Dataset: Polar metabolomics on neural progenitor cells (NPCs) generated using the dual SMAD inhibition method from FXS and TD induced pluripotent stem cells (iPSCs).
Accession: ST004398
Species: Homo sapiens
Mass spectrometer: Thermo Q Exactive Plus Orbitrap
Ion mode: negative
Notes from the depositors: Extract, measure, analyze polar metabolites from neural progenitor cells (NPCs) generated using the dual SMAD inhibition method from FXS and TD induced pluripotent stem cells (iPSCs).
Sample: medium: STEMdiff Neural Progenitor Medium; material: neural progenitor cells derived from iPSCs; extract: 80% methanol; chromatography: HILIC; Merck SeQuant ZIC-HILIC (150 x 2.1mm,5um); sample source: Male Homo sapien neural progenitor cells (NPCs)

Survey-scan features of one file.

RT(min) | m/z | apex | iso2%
5.05 | 217.084 | 1.5e5 | -
5.05 | 215.068 | 1.5e5 | -
5.05 | 239.069 | 1.5e5 | -
5.05 | 192.077 | 1.5e5 | -
5.05 | 149.082 | 1.4e5 | -
5.05 | 204.052 | 1.4e5 | -
5.05 | 207.088 | 1.3e5 | -
5.05 | 256.084 | 1.3e5 | -
5.05 | 119.035 | 1.3e5 | -
5.05 | 121.003 | 1.3e5 | -
5.05 | 182.056 | 1.3e5 | -
5.05 | 164.057 | 1.3e5 | -
5.05 | 188.939 | 1.2e5 | -
5.05 | 74.992 | 1.2e5 | -
5.05 | 157.086 | 1.1e5 | -
5.05 | 194.056 | 1.1e5 | -
5.06 | 276.932 | 1.1e5 | -
5.07 | 137.046 | 2.6e5 | -
5.07 | 182.046 | 2.3e5 | -
5.07 | 194.939 | 1.2e5 | -
5.08 | 258.079 | 1.6e5 | -
5.10 | 161.064 | 2.3e5 | -
5.10 | 289.986 | 1.7e5 | -
5.12 | 89.433 | 3.4e5 | -
5.12 | 162.022 | 2.7e5 | -
5.12 | 199.037 | 2.4e5 | -
5.12 | 114.023 | 1.5e5 | -
5.12 | 111.007 | 1.5e5 | -
5.12 | 97.106 | 1.2e5 | -
5.12 | 231.088 | 1.1e5 | -
5.15 | 213.089 | 7.3e5 | -
5.15 | 115.020 | 6.1e5 | -
5.15 | 228.089 | 5.4e5 | -
5.15 | 174.066 | 4.6e5 | -
5.15 | 147.030 | 3.7e5 | -
5.15 | 211.073 | 3.7e5 | -
5.15 | 148.062 | 2.6e5 | -
5.15 | 201.089 | 2.4e5 | -
5.15 | 143.035 | 2.4e5 | -
5.15 | 219.088 | 2.0e5 | -
5.15 | 336.899 | 2.0e5 | -
5.15 | 190.061 | 1.7e5 | -
5.15 | 199.098 | 1.7e5 | -
5.15 | 131.060 | 1.7e5 | -
5.15 | 207.088 | 1.7e5 | -
5.15 | 217.073 | 1.5e5 | -
5.15 | 244.120 | 1.5e5 | -
5.15 | 258.100 | 1.5e5 | -
5.15 | 80.010 | 1.5e5 | -
5.15 | 205.109 | 1.4e5 | -
5.15 | 174.041 | 1.4e5 | -
5.15 | 254.105 | 1.4e5 | -
5.15 | 153.066 | 1.2e5 | -
5.15 | 148.070 | 1.2e5 | -
5.17 | 138.066 | 1.0e6 | -
5.17 | 217.035 | 6.4e5 | -
5.17 | 269.979 | 4.0e5 | -
5.17 | 142.040 | 2.9e5 | -
5.17 | 185.046 | 2.2e5 | -
5.17 | 172.070 | 2.1e5 | -
5.17 | 72.992 | 2.1e5 | -
5.17 | 125.071 | 2.0e5 | -
5.17 | 175.025 | 1.5e5 | -
5.17 | 172.051 | 1.5e5 | -
5.17 | 168.077 | 1.4e5 | -
5.17 | 226.092 | 1.2e5 | -
5.17 | 92.013 | 1.1e5 | -
5.17 | 244.906 | 1.1e5 | -
5.19 | 71.012 | 4.8e5 | -
5.19 | 192.997 | 4.7e5 | -
5.19 | 287.990 | 4.1e5 | -
5.19 | 155.035 | 3.7e5 | -
5.19 | 154.946 | 3.3e5 | -
5.19 | 226.083 | 3.2e5 | -
5.19 | 199.062 | 2.9e5 | -
5.19 | 366.964 | 2.6e5 | -
5.19 | 134.046 | 2.5e5 | -
5.19 | 158.054 | 2.4e5 | -
5.19 | 197.057 | 1.8e5 | -
5.19 | 173.957 | 1.6e5 | -
5.19 | 168.027 | 1.5e5 | -
5.19 | 348.953 | 1.4e5 | -
5.19 | 271.975 | 1.3e5 | -
5.19 | 78.958 | 1.2e5 | -
5.22 | 88.616 | 3.2e5 | -
5.22 | 89.433 | 3.0e5 | -
5.22 | 102.055 | 2.8e5 | -
5.22 | 221.012 | 2.7e5 | -
5.22 | 220.083 | 1.8e5 | -
5.24 | 89.029 | 7.0e5 | -
5.24 | 88.996 | 5.8e5 | -
5.24 | 251.071 | 4.5e5 | 8
5.24 | 103.039 | 4.2e5 | -
5.24 | 228.932 | 1.9e5 | -
5.24 | 90.970 | 1.5e5 | -
5.24 | 304.053 | 1.3e5 | -
5.24 | 99.007 | 1.2e5 | -
5.24 | 133.030 | 1.1e5 | -
5.25 | 283.164 | 2.1e5 | -
5.26 | 258.921 | 3.3e5 | -
